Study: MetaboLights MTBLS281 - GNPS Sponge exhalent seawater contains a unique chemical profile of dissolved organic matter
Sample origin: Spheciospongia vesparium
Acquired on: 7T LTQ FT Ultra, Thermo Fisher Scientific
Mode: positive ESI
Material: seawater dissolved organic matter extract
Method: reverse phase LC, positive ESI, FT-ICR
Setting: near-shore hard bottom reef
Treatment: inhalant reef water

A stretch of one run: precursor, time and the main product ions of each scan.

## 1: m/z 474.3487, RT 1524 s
192.009 / 6 | 232.804 / 8 |
325.347 / 8 | 329.194 / 9 |
332.047 / 8 | 339.113 / 8 |
375.234 / 15 | 376.847 / 8 |
393.163 / 9 | 403.117 / 7 |
404.267 / 8 | 410.357 / 9 |
413.348 / 97 | 414.291 / 51 |
428.369 / 7 | 430.206 / 14 |
431.198 / 100 | 432.421 / 65 |
453.936 / 6 | 455.686 / 33 |
456.287 / 53 | 457.203 / 29

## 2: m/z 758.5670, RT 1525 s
219.239 / 29 | 332.288 / 20 |
441.368 / 24 | 489.984 / 25 |
495.417 / 36 | 529.081 / 30 |
579.015 / 25 | 582.241 / 35 |
597.347 / 32 | 598.901 / 22 |
622.284 / 44 | 657.223 / 28 |
664.565 / 24 | 676.866 / 42 |
681.399 / 39 | 685.069 / 20 |
697.092 / 20 | 698.179 / 29 |
699.569 / 21 | 713.398 / 22 |
715.338 / 100 | 740.449 / 39

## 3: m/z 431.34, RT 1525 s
299.085 / 2 | 304.276 / 2 |
322.116 / 2 | 333.238 / 3 |
349.115 / 2 | 354.295 / 2 |
362.857 / 4 | 369.201 / 2 |
370.998 / 4 | 372.051 / 4 |
377.419 / 2 | 385.112 / 3 |
386.310 / 2 | 388.154 / 5 |
390.407 / 4 | 395.068 / 6 |
396.219 / 2 | 400.110 / 2 |
403.095 / 5 | 410.961 / 2 |
413.223 / 100 | 414.139 / 10

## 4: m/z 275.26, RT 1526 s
88.941 / 28 | 106.967 / 53 |
189.117 / 13 | 190.199 / 10 |
201.156 / 20 | 202.251 / 22 |
203.083 / 14 | 205.074 / 10 |
216.079 / 39 | 217.264 / 11 |
219.205 / 13 | 230.240 / 17 |
231.246 / 31 | 232.223 / 18 |
233.148 / 16 | 240.167 / 11 |
245.239 / 18 | 246.285 / 16 |
247.110 / 25 | 248.261 / 13 |
257.037 / 100 | 258.183 / 65

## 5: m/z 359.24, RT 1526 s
216.198 / 11 | 220.044 / 11 |
258.151 / 14 | 269.065 / 14 |
274.275 / 11 | 279.038 / 14 |
287.175 / 15 | 291.224 / 16 |
294.998 / 14 | 297.264 / 13 |
299.054 / 12 | 313.173 / 26 |
314.115 / 19 | 315.208 / 27 |
316.163 / 11 | 323.077 / 12 |
331.210 / 22 | 332.100 / 29 |
340.263 / 23 | 341.039 / 100 |
342.115 / 46 | 345.320 / 15

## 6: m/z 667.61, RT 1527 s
329.085 / 24 | 330.237 / 30 |
332.898 / 26 | 341.168 / 37 |
346.899 / 24 | 354.117 / 31 |
408.396 / 35 | 409.093 / 37 |
442.015 / 33 | 443.264 / 33 |
455.439 / 49 | 458.328 / 24 |
527.887 / 41 | 532.330 / 28 |
544.482 / 46 | 547.541 / 31 |
559.148 / 38 | 587.284 / 35 |
588.300 / 61 | 611.058 / 30 |
649.114 / 75 | 650.120 / 100

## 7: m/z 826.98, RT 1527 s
278.195 / 26 | 401.151 / 21 |
451.044 / 46 | 477.433 / 37 |
479.235 / 28 | 495.128 / 75 |
551.986 / 39 | 558.185 / 100 |
577.312 / 53 | 595.318 / 58 |
652.562 / 24 | 701.246 / 21 |
706.730 / 27 | 729.383 / 36 |
738.429 / 32 | 747.573 / 26 |
755.705 / 29 | 758.985 / 21 |
781.294 / 44 | 797.531 / 23 |
808.143 / 80 | 809.393 / 64

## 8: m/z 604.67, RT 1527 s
386.006 / 15 | 413.117 / 27 |
422.181 / 15 | 457.325 / 19 |
464.276 / 31 | 486.186 / 31 |
487.759 / 35 | 501.489 / 28 |
508.153 / 15 | 522.261 / 27 |
523.232 / 17 | 533.299 / 21 |
543.240 / 28 | 545.206 / 24 |
547.101 / 42 | 560.579 / 42 |
567.638 / 17 | 574.240 / 16 |
576.283 / 43 | 577.103 / 15 |
586.036 / 100 | 587.094 / 94

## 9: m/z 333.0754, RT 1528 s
215.041 / 1 | 246.193 / 2 |
255.181 / 1 | 259.071 / 3 |
264.121 / 1 | 269.170 / 1 |
272.200 / 1 | 275.286 / 1 |
286.062 / 1 | 287.176 / 6 |
288.252 / 3 | 289.160 / 4 |
291.241 / 1 | 297.241 / 1 |
300.257 / 1 | 303.178 / 1 |
305.156 / 3 | 314.236 / 7 |
315.091 / 16 | 316.135 / 1 |
324.156 / 1 | 333.077 / 100

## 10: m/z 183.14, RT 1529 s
86.047 / 3 | 99.008 / 16 |
100.943 / 22 | 105.115 / 4 |
109.978 / 5 | 113.011 / 1 |
122.121 / 6 | 122.908 / 6 |
123.958 / 3 | 125.034 / 8 |
127.014 / 4 | 129.118 / 2 |
138.964 / 8 | 140.113 / 2 |
140.991 / 10 | 141.993 / 72 |
145.042 / 2 | 155.066 / 51 |
159.943 / 2 | 165.144 / 100 |
166.057 / 29 | 168.011 / 4

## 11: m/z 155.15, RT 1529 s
69.892 / 2 | 72.888 / 100 |
82.919 / 3 | 95.043 / 2 |
99.104 / 3 | 109.033 / 6 |
109.949 / 5 | 113.062 / 7 |
113.878 / 12 | 122.963 / 6 |
126.160 / 4 | 126.963 / 14 |
136.976 / 23 | 138.034 / 5 |
141.033 / 3

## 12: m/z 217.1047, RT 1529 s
80.932 / 16 | 146.136 / 16 |
147.087 / 13 | 157.100 / 14 |
157.918 / 14 | 159.079 / 16 |
160.070 / 17 | 170.976 / 15 |
172.171 / 13 | 173.039 / 16 |
174.131 / 19 | 175.139 / 27 |
176.181 / 19 | 177.130 / 11 |
184.899 / 15 | 186.026 / 32 |
187.121 / 23 | 188.055 / 17 |
189.088 / 73 | 199.067 / 100 |
200.122 / 42 | 202.039 / 52

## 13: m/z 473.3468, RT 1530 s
248.982 / 3 | 329.299 / 5 |
348.137 / 4 | 357.200 / 6 |
366.362 / 4 | 369.077 / 4 |
373.103 / 4 | 409.103 / 5 |
411.326 / 6 | 412.307 / 3 |
413.285 / 88 | 414.406 / 6 |
415.189 / 5 | 427.291 / 6 |
429.285 / 5 | 430.445 / 21 |
431.270 / 100 | 437.255 / 5 |
445.057 / 7 | 455.019 / 22 |
455.677 / 14 | 456.324 / 9

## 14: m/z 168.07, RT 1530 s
68.077 / 2 | 69.041 / 2 |
70.031 / 2 | 84.002 / 4 |
95.999 / 1 | 97.091 / 3 |
98.071 / 1 | 99.960 / 1 |
108.988 / 16 | 109.980 / 2 |
111.947 / 1 | 123.002 / 2 |
123.943 / 26 | 126.103 / 100 |
126.924 / 12 | 137.961 / 37 |
139.874 / 36 | 149.933 / 43 |
151.135 / 9

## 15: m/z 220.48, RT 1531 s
121.048 / 7 | 122.035 / 12 |
135.078 / 9 | 148.012 / 9 |
148.987 / 9 | 150.099 / 9 |
161.047 / 19 | 162.201 / 8 |
163.079 / 15 | 175.142 / 17 |
176.202 / 13 | 176.995 / 27 |
178.220 / 38 | 179.062 / 15 |
180.124 / 10 | 189.140 / 5 |
191.159 / 8 | 192.058 / 36 |
193.149 / 26 | 202.116 / 100 |
203.114 / 52 | 204.144 / 39

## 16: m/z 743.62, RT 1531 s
307.163 / 24 | 315.137 / 29 |
331.148 / 23 | 349.748 / 20 |
352.327 / 34 | 363.113 / 36 |
413.470 / 30 | 485.343 / 34 |
499.031 / 39 | 515.276 / 35 |
545.338 / 27 | 612.877 / 30 |
675.178 / 29 | 682.556 / 38 |
698.445 / 23 | 699.074 / 40 |
699.796 / 36 | 705.206 / 42 |
706.929 / 34 | 724.978 / 41 |
725.686 / 73 | 726.488 / 100

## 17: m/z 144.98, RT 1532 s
85.050 / 6 | 97.067 / 2 |
99.034 / 4 | 102.043 / 2 |
102.917 / 3 | 103.866 / 100 |
114.950 / 1 | 117.049 / 3 |
124.005 / 1 | 127.058 / 15

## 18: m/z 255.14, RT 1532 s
130.170 / 11 | 169.219 / 12 |
181.095 / 14 | 184.996 / 11 |
194.152 / 10 | 195.101 / 13 |
196.092 / 12 | 208.166 / 9 |
209.110 / 30 | 210.905 / 10 |
212.191 / 10 | 212.936 / 14 |
214.087 / 19 | 219.051 / 13 |
222.030 / 12 | 225.229 / 10 |
226.111 / 14 | 227.132 / 29 |
236.162 / 21 | 237.159 / 100 |
238.094 / 33 | 240.008 / 22

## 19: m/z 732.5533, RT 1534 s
298.060 / 3 | 322.081 / 3 |
427.275 / 8 | 446.112 / 3 |
453.976 / 3 | 476.479 / 7 |
496.311 / 6 | 504.173 / 3 |
570.408 / 2 | 570.994 / 4 |
606.238 / 3 | 623.976 / 3 |
634.588 / 2 | 652.749 / 10 |
672.586 / 5 | 684.426 / 3 |
685.882 / 4 | 688.155 / 6 |
695.820 / 8 | 714.164 / 8 |
714.817 / 4 | 732.559 / 100

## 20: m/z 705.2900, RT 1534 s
355.393 / 34 | 359.286 / 23 |
378.001 / 22 | 380.984 / 33 |
391.986 / 29 | 399.035 / 21 |
402.998 / 39 | 457.227 / 26 |
503.236 / 26 | 528.404 / 45 |
605.302 / 34 | 625.616 / 29 |
643.390 / 42 | 646.621 / 34 |
647.743 / 35 | 658.766 / 44 |
661.466 / 52 | 662.280 / 24 |
668.031 / 30 | 669.215 / 48 |
672.997 / 60 | 687.282 / 100

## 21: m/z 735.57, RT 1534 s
349.037 / 27 | 399.240 / 38 |
430.971 / 46 | 459.236 / 25 |
465.946 / 31 | 494.171 / 47 |
518.242 / 66 | 533.974 / 27 |
536.418 / 29 | 542.822 / 24 |
561.282 / 53 | 569.227 / 27 |
603.404 / 34 | 623.550 / 58 |
639.479 / 100 | 643.290 / 56 |
661.410 / 41 | 688.970 / 33 |
703.985 / 37 | 706.100 / 43 |
717.179 / 73 | 718.699 / 42

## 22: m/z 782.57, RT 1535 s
310.227 / 33 | 418.155 / 50 |
420.178 / 35 | 428.934 / 33 |
443.979 / 21 | 491.311 / 27 |
569.979 / 32 | 606.009 / 21 |
633.057 / 33 | 644.167 / 24 |
708.239 / 29 | 709.973 / 25 |
714.919 / 23 | 725.026 / 49 |
736.619 / 27 | 737.929 / 65 |
739.258 / 19 | 746.177 / 27 |
750.606 / 26 | 754.918 / 18 |
764.344 / 100 | 764.974 / 24

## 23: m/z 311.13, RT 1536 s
141.010 / 4 | 142.824 / 100 |
180.071 / 6 | 188.977 / 7 |
224.009 / 4 | 247.216 / 4 |
249.222 / 8 | 251.118 / 18 |
252.066 / 9 | 253.293 / 5 |
255.244 / 7 | 264.974 / 21 |
266.242 / 20 | 267.333 / 5 |
269.147 / 7 | 275.250 / 7 |
282.293 / 5 | 283.228 / 15 |
293.139 / 97 | 294.033 / 16 |
296.253 / 4 | 301.899 / 5

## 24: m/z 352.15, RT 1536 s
190.052 / 10 | 227.113 / 20 |
254.185 / 19 | 262.147 / 12 |
264.050 / 9 | 265.037 / 9 |
266.146 / 15 | 280.148 / 23 |
284.137 / 16 | 291.060 / 11 |
292.126 / 18 | 293.108 / 23 |
294.189 / 13 | 305.875 / 57 |
307.191 / 10 | 308.200 / 24 |
309.234 / 16 | 324.320 / 31 |
333.153 / 41 | 334.292 / 100 |
335.139 / 41 | 352.154 / 29

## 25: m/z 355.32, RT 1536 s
226.893 / 6 | 243.046 / 9 |
269.992 / 8 | 273.222 / 8 |
283.028 / 8 | 294.068 / 7 |
295.153 / 12 | 296.098 / 14 |
297.317 / 7 | 309.164 / 12 |
310.218 / 18 | 311.236 / 15 |
312.252 / 14 | 313.232 / 100 |
314.235 / 100 | 319.242 / 11 |
328.182 / 6 | 331.277 / 31 |
331.961 / 14 | 337.133 / 78 |
338.226 / 54 | 340.268 / 18

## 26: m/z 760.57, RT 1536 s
381.033 / 27 | 400.208 / 21 |
406.355 / 68 | 437.412 / 21 |
440.079 / 24 | 452.524 / 46 |
465.072 / 34 | 523.004 / 20 |
558.208 / 21 | 571.376 / 19 |
572.099 / 24 | 602.141 / 52 |
624.310 / 100 | 657.425 / 22 |
672.959 / 61 | 715.240 / 41 |
716.089 / 21 | 716.923 / 67 |
728.285 / 53 | 729.000 / 20 |
742.541 / 40 | 743.063 / 19

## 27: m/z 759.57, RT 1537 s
233.288 / 11 | 336.895 / 14 |
397.096 / 13 | 435.248 / 16 |
446.321 / 11 | 459.272 / 13 |
471.256 / 48 | 494.138 / 18 |
518.246 / 18 | 548.453 / 26 |
613.754 / 22 | 618.185 / 13 |
675.489 / 11 | 687.112 / 12 |
691.092 / 17 | 696.322 / 14 |
701.314 / 37 | 715.377 / 43 |
716.261 / 23 | 731.334 / 31 |
741.269 / 100 | 750.021 / 34

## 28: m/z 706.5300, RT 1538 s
330.069 / 69 | 418.120 / 49 |
439.924 / 52 | 520.964 / 30 |
557.339 / 28 | 572.292 / 21 |
578.490 / 36 | 579.999 / 20 |
618.135 / 25 | 622.260 / 30 |
625.539 / 21 | 626.331 / 40 |
636.308 / 61 | 646.121 / 24 |
648.765 / 26 | 660.730 / 37 |
662.073 / 56 | 662.918 / 49 |
663.478 / 67 | 678.421 / 37 |
688.404 / 100 | 689.286 / 64

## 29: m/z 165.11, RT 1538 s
83.073 / 21 | 90.987 / 4 |
95.133 / 7 | 108.988 / 6 |
122.873 / 30 | 124.044 / 97 |
132.958 / 2 | 136.991 / 24 |
137.878 / 3 | 147.097 / 21 |
148.139 / 100

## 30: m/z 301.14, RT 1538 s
201.048 / 10 | 201.799 / 8 |
226.192 / 9 | 228.224 / 8 |
229.005 / 8 | 232.739 / 12 |
237.108 / 8 | 240.094 / 12 |
241.084 / 10 | 242.192 / 16 |
245.249 / 8 | 255.156 / 24 |
256.106 / 15 | 257.177 / 7 |
257.968 / 22 | 259.070 / 15 |
265.143 / 10 | 271.166 / 10 |
273.079 / 14 | 282.204 / 24 |
283.156 / 100 | 284.193 / 27

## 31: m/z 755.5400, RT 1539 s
341.072 / 6 | 418.089 / 7 |
436.147 / 15 | 440.227 / 4 |
455.206 / 3 | 483.229 / 4 |
496.245 / 4 | 572.510 / 18 |
593.426 / 6 | 613.517 / 12 |
618.176 / 3 | 638.914 / 8 |
641.466 / 4 | 649.431 / 4 |
657.257 / 7 | 685.390 / 5 |
695.314 / 42 | 696.373 / 100 |
710.174 / 8 | 711.322 / 3 |
714.207 / 6 | 737.599 / 10

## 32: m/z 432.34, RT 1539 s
334.248 / 5 | 335.894 / 6 |
359.227 / 5 | 363.941 / 6 |
371.209 / 5 | 372.300 / 9 |
374.306 / 4 | 386.216 / 6 |
388.225 / 15 | 389.111 / 21 |
390.285 / 11 | 391.208 / 30 |
392.044 / 4 | 397.218 / 5 |
402.052 / 4 | 403.055 / 5 |
404.295 / 9 | 405.210 / 5 |
408.898 / 13 | 414.224 / 100 |
415.221 / 41 | 418.320 / 5

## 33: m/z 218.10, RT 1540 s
118.074 / 5 | 126.041 / 45 |
139.964 / 5 | 150.000 / 4 |
157.866 / 4 | 161.189 / 6 |
162.124 / 11 | 168.055 / 53 |
172.114 / 8 | 174.165 / 5 |
174.905 / 15 | 176.105 / 33 |
177.046 / 24 | 185.067 / 9 |
186.000 / 21 | 188.121 / 12 |
189.166 / 17 | 190.073 / 40 |
191.230 / 6 | 200.187 / 100 |
201.016 / 15 | 203.123 / 9

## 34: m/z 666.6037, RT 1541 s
262.087 / 19 | 309.113 / 18 |
318.138 / 31 | 330.279 / 19 |
373.222 / 19 | 452.237 / 37 |
458.163 / 33 | 477.226 / 27 |
502.987 / 25 | 542.451 / 21 |
549.445 / 45 | 566.743 / 56 |
578.474 / 23 | 586.612 / 19 |
603.458 / 30 | 610.404 / 31 |
622.123 / 45 | 623.365 / 59 |
639.214 / 77 | 647.891 / 35 |
648.407 / 100 | 649.296 / 86

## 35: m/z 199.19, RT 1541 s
69.936 / 11 | 70.984 / 9 |
80.941 / 12 | 82.073 / 8 |
82.987 / 26 | 83.997 / 9 |
85.897 / 7 | 93.865 / 10 |
96.014 / 7 | 97.072 / 11 |
98.013 / 20 | 115.013 / 9 |
122.030 / 9 | 124.886 / 8 |
135.026 / 8 | 139.014 / 16 |
140.073 / 22 | 156.987 / 14 |
166.902 / 7 | 171.216 / 27 |
180.999 / 100 | 182.096 / 19

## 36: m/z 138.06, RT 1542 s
69.064 / 18 | 84.917 / 2 |
95.076 / 14 | 95.858 / 100 |
96.859 / 41 | 110.052 / 49 |
117.083 / 3 | 119.936 / 21 |
120.890 / 12

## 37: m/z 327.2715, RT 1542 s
199.213 / 6 | 209.047 / 5 |
240.997 / 7 | 245.258 / 5 |
266.255 / 7 | 267.199 / 8 |
269.212 / 4 | 270.205 / 9 |
280.072 / 6 | 281.157 / 8 |
282.043 / 5 | 283.194 / 20 |
284.150 / 7 | 285.233 / 14 |
291.247 / 5 | 295.098 / 8 |
297.182 / 9 | 299.222 / 14 |
300.183 / 9 | 304.155 / 5 |
309.125 / 100 | 310.151 / 26

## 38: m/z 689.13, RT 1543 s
310.344 / 17 | 352.958 / 25 |
465.527 / 20 | 485.829 / 29 |
509.029 / 19 | 521.154 / 19 |
526.097 / 28 | 572.948 / 17 |
600.479 / 16 | 601.050 / 31 |
601.570 / 16 | 607.244 / 27 |
642.529 / 20 | 645.293 / 58 |
646.322 / 22 | 653.037 / 34 |
655.595 / 18 | 660.394 / 33 |
670.114 / 53 | 670.649 / 19 |
671.398 / 100 | 680.194 / 37

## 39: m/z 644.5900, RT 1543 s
254.288 / 19 | 297.170 / 17 |
357.171 / 10 | 436.530 / 9 |
465.439 / 9 | 475.162 / 16 |
479.167 / 9 | 524.045 / 14 |
562.307 / 11 | 565.293 / 15 |
580.754 / 24 | 587.177 / 9 |
591.252 / 9 | 598.034 / 33 |
600.351 / 17 | 601.262 / 21 |
608.310 / 14 | 612.003 / 12 |
612.909 / 17 | 626.094 / 44 |
627.008 / 100 | 628.068 / 11

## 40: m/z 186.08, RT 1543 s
59.972 / 6 | 71.075 / 4 |
71.989 / 2 | 97.069 / 2 |
97.931 / 7 | 103.916 / 3 |
108.031 / 3 | 115.945 / 2 |
121.970 / 2 | 125.976 / 26 |
127.028 / 17 | 129.959 / 10 |
137.975 / 17 | 139.968 / 3 |
141.985 / 3 | 143.953 / 39 |
144.963 / 7 | 146.004 / 3 |
150.148 / 2 | 154.167 / 2 |
158.207 / 10 | 167.972 / 100

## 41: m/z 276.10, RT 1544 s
138.130 / 6 | 164.189 / 9 |
167.027 / 5 | 176.161 / 5 |
178.166 / 10 | 190.234 / 6 |
192.234 / 6 | 202.047 / 17 |
204.133 / 7 | 212.050 / 7 |
214.110 / 5 | 216.981 / 14 |
230.156 / 24 | 231.212 / 10 |
232.119 / 24 | 234.153 / 20 |
243.949 / 8 | 248.159 / 16 |
257.264 / 6 | 258.057 / 100 |
259.212 / 7 | 261.131 / 11

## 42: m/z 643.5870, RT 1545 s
263.750 / 12 | 322.931 / 10 |
323.936 / 13 | 331.066 / 16 |
338.269 / 10 | 389.009 / 10 |
408.102 / 13 | 426.482 / 10 |
427.463 / 11 | 439.149 / 11 |
490.168 / 11 | 561.204 / 12 |
572.251 / 11 | 575.044 / 29 |
597.007 / 31 | 599.069 / 25 |
600.706 / 12 | 608.209 / 10 |
613.326 / 25 | 615.324 / 30 |
625.319 / 100 | 626.207 / 26

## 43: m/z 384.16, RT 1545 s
198.935 / 7 | 238.268 / 5 |
239.954 / 7 | 260.202 / 6 |
271.274 / 8 | 283.346 / 9 |
288.210 / 6 | 324.054 / 6 |
325.090 / 14 | 328.138 / 8 |
334.254 / 5 | 338.239 / 23 |
340.017 / 12 | 341.233 / 9 |
342.814 / 5 | 348.373 / 12 |
352.199 / 5 | 354.271 / 6 |
356.241 / 11 | 366.147 / 100 |
367.269 / 8 | 384.155 / 32

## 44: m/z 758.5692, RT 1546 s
335.050 / 57 | 398.282 / 62 |
412.365 / 32 | 429.492 / 89 |
452.452 / 33 | 456.433 / 37 |
464.004 / 36 | 471.420 / 46 |
527.111 / 35 | 528.000 / 57 |
582.705 / 100 | 618.141 / 40 |
639.701 / 40 | 653.117 / 39 |
713.193 / 83 | 717.356 / 89 |
722.375 / 55 | 727.030 / 36 |
730.370 / 53 | 738.872 / 91 |
740.060 / 91 | 740.622 / 66

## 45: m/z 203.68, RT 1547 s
83.929 / 7 | 121.011 / 6 |
125.910 / 100 | 132.994 / 7 |
133.986 / 9 | 137.963 / 6 |
144.132 / 8 | 148.117 / 17 |
158.110 / 9 | 159.069 / 6 |
159.968 / 14 | 161.141 / 19 |
162.003 / 38 | 163.069 / 10 |
168.045 / 29 | 175.064 / 28 |
176.028 / 26 | 185.150 / 23 |
186.006 / 98 | 187.151 / 8 |
188.213 / 19 | 189.094 / 41

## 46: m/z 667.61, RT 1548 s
344.122 / 18 | 365.905 / 34 |
387.124 / 27 | 405.667 / 22 |
455.136 / 19 | 460.704 / 20 |
505.535 / 25 | 506.202 / 25 |
508.090 / 22 | 524.311 / 22 |
543.146 / 54 | 552.258 / 17 |
562.295 / 21 | 565.419 / 18 |
587.065 / 26 | 600.335 / 27 |
605.222 / 37 | 617.028 / 39 |
621.117 / 26 | 635.530 / 63 |
649.113 / 100 | 649.765 / 42

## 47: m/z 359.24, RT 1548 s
229.060 / 8 | 260.162 / 11 |
273.142 / 11 | 281.218 / 10 |
285.206 / 9 | 286.813 / 10 |
297.125 / 9 | 298.337 / 13 |
299.101 / 18 | 300.121 / 22 |
301.213 / 18 | 303.073 / 10 |
313.201 / 25 | 314.117 / 18 |
315.209 / 31 | 316.180 / 19 |
317.302 / 16 | 331.190 / 11 |
332.325 / 32 | 341.146 / 100 |
342.249 / 63 | 344.166 / 12

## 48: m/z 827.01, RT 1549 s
311.259 / 63 | 332.749 / 51 |
397.154 / 47 | 406.283 / 78 |
451.427 / 55 | 457.353 / 90 |
462.078 / 64 | 567.145 / 41 |
583.164 / 61 | 587.144 / 51 |
591.876 / 62 | 611.009 / 85 |
641.321 / 57 | 665.490 / 84 |
685.992 / 75 | 708.260 / 58 |
711.055 / 47 | 712.058 / 54 |
790.552 / 100 | 791.213 / 49 |
808.608 / 48 | 809.401 / 48

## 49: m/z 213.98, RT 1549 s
100.918 / 9 | 110.884 / 7 |
114.079 / 8 | 127.988 / 6 |
130.078 / 29 | 130.947 / 7 |
139.997 / 6 | 141.025 / 5 |
142.995 / 6 | 145.953 / 6 |
155.174 / 10 | 157.967 / 42 |
168.056 / 18 | 170.937 / 18 |
172.022 / 26 | 172.942 / 100 |
186.204 / 20 | 195.184 / 22 |
196.213 / 62 | 197.114 / 6 |
198.066 / 21 | 199.125 / 38

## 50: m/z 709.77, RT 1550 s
307.238 / 24 | 330.201 / 26 |
345.977 / 19 | 443.000 / 35 |
450.372 / 34 | 507.382 / 40 |
515.969 / 75 | 526.267 / 19 |
531.270 / 44 | 578.743 / 27 |
589.987 / 23 | 641.252 / 22 |
645.205 / 27 | 650.839 / 20 |
652.398 / 46 | 652.960 / 27 |
668.466 / 39 | 674.699 / 19 |
679.582 / 23 | 681.271 / 32 |
691.425 / 38 | 692.457 / 100

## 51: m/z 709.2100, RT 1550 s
275.978 / 50 | 338.400 / 35 |
338.983 / 48 | 341.267 / 53 |
359.237 / 32 | 360.394 / 38 |
383.300 / 42 | 386.964 / 44 |
427.150 / 34 | 449.042 / 52 |
457.035 / 65 | 493.518 / 39 |
538.535 / 100 | 606.239 / 45 |
611.382 / 92 | 649.801 / 47 |
651.475 / 33 | 663.217 / 73 |
681.552 / 60 | 691.003 / 79 |
691.652 / 100 | 692.224 / 35

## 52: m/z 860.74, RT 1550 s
350.079 / 33 | 377.093 / 47 |
392.078 / 52 | 449.331 / 45 |
458.038 / 39 | 467.034 / 37 |
474.115 / 27 | 484.116 / 39 |
493.322 / 92 | 520.421 / 27 |
538.284 / 40 | 570.234 / 51 |
581.256 / 44 | 744.120 / 42 |
761.979 / 43 | 788.264 / 87 |
802.454 / 25 | 813.836 / 40 |
824.428 / 89 | 828.340 / 54 |
832.503 / 68 | 842.797 / 100

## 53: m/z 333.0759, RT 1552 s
162.048 / 6 | 176.897 / 8 |
216.233 / 7 | 220.156 / 8 |
221.047 / 6 | 226.205 / 6 |
247.187 / 8 | 271.195 / 9 |
272.165 / 9 | 273.164 / 14 |
274.135 / 12 | 277.156 / 7 |
287.161 / 31 | 288.124 / 17 |
289.244 / 21 | 290.216 / 11 |
297.313 / 14 | 304.099 / 12 |
305.102 / 15 | 314.242 / 46 |
315.064 / 100 | 316.175 / 21

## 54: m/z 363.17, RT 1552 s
156.105 / 6 | 251.171 / 36 |
273.222 / 6 | 289.127 / 14 |
290.159 / 7 | 302.298 / 8 |
304.148 / 11 | 305.164 / 26 |
307.073 / 7 | 317.187 / 18 |
318.267 / 10 | 319.135 / 23 |
320.332 / 21 | 321.142 / 8 |
327.193 / 7 | 332.329 / 7 |
334.178 / 7 | 335.231 / 27 |
344.172 / 30 | 345.049 / 100 |
346.267 / 22 | 347.982 / 10

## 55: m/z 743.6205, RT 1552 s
355.243 / 16 | 376.889 / 21 |
382.306 / 10 | 387.365 / 18 |
390.090 / 11 | 412.392 / 17 |
502.422 / 11 | 567.536 / 13 |
582.200 / 25 | 607.420 / 11 |
617.239 / 11 | 623.472 / 18 |
632.032 / 13 | 675.306 / 10 |
697.233 / 20 | 699.422 / 21 |
702.920 / 18 | 705.181 / 14 |
707.211 / 13 | 708.700 / 12 |
725.123 / 32 | 725.815 / 100

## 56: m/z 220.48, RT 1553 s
95.086 / 10 | 135.993 / 9 |
147.058 / 8 | 150.043 / 12 |
159.957 / 10 | 161.049 / 13 |
162.143 / 15 | 164.001 / 17 |
174.881 / 9 | 175.920 / 10 |
177.047 / 15 | 177.958 / 28 |
179.203 / 35 | 187.945 / 8 |
190.108 / 12 | 191.153 / 13 |
192.042 / 29 | 193.080 / 14 |
202.034 / 100 | 203.080 / 83 |
204.007 / 47 | 205.066 / 12

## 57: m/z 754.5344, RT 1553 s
306.162 / 2 | 409.280 / 2 |
494.098 / 2 | 511.823 / 2 |
549.201 / 5 | 568.438 / 3 |
571.500 / 16 | 629.235 / 2 |
636.924 / 2 | 642.443 / 3 |
665.160 / 2 | 695.338 / 100 |
695.948 / 3 | 707.846 / 4 |
710.380 / 3 | 717.811 / 3 |
718.483 / 2 | 719.279 / 1 |
726.209 / 2 | 727.243 / 2 |
736.445 / 5 | 737.338 / 2

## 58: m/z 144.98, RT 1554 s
70.996 / 2 | 72.937 / 2 |
73.876 / 1 | 84.914 / 4 |
86.087 / 2 | 99.054 / 3 |
101.115 / 2 | 101.902 / 2 |
103.085 / 2 | 103.873 / 100 |
115.061 / 2 | 117.930 / 1 |
121.881 / 1 | 127.045 / 12

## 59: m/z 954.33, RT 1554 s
298.923 / 39 | 338.250 / 9 |
490.113 / 21 | 523.128 / 15 |
559.333 / 8 | 607.000 / 8 |
608.254 / 42 | 680.303 / 62 |
681.705 / 40 | 761.485 / 40 |
816.223 / 70 | 838.342 / 90 |
862.138 / 100 | 872.659 / 51 |
893.099 / 42 | 921.417 / 5 |
928.769 / 59

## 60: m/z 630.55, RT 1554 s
237.080 / 9 | 242.155 / 9 |
252.998 / 12 | 258.239 / 11 |
314.821 / 12 | 404.986 / 13 |
440.103 / 11 | 442.269 / 10 |
503.310 / 12 | 541.998 / 13 |
557.320 / 11 | 567.268 / 10 |
572.083 / 12 | 584.193 / 12 |
587.615 / 14 | 598.442 / 14 |
603.322 / 12 | 611.990 / 39 |
612.619 / 17 | 613.300 / 100 |
621.720 / 12 | 630.549 / 40

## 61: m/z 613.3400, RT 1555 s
282.241 / 11 | 356.310 / 16 |
368.259 / 12 | 383.141 / 14 |
385.259 / 15 | 386.043 / 17 |
404.479 / 11 | 406.110 / 11 |
473.217 / 22 | 474.493 / 11 |
533.166 / 11 | 534.450 / 18 |
545.193 / 16 | 555.985 / 20 |
569.288 / 38 | 570.206 / 19 |
571.339 / 19 | 585.324 / 33 |
586.319 / 31 | 595.234 / 100 |
596.164 / 37 | 597.347 / 16

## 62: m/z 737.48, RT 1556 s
347.298 / 21 | 361.230 / 53 |
379.337 / 41 | 422.270 / 41 |
453.183 / 25 | 469.530 / 22 |
509.174 / 24 | 561.366 / 31 |
575.414 / 26 | 576.973 / 24 |
591.142 / 31 | 622.268 / 38 |
651.344 / 22 | 657.518 / 33 |
675.341 / 34 | 678.810 / 27 |
692.436 / 27 | 694.284 / 61 |
719.160 / 100 | 719.906 / 43 |
720.410 / 45 | 729.211 / 25

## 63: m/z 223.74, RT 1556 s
125.076 / 5 | 125.927 / 5 |
138.084 / 9 | 150.120 / 10 |
150.913 / 5 | 163.164 / 18 |
164.023 / 16 | 164.887 / 36 |
176.945 / 54 | 178.141 / 14 |
178.941 / 14 | 180.828 / 16 |
182.033 / 23 | 182.830 / 61 |
195.060 / 16 | 195.956 / 27 |
203.260 / 6 | 205.034 / 100 |
206.063 / 79 | 207.083 / 73 |
207.958 / 24 | 209.177 / 15
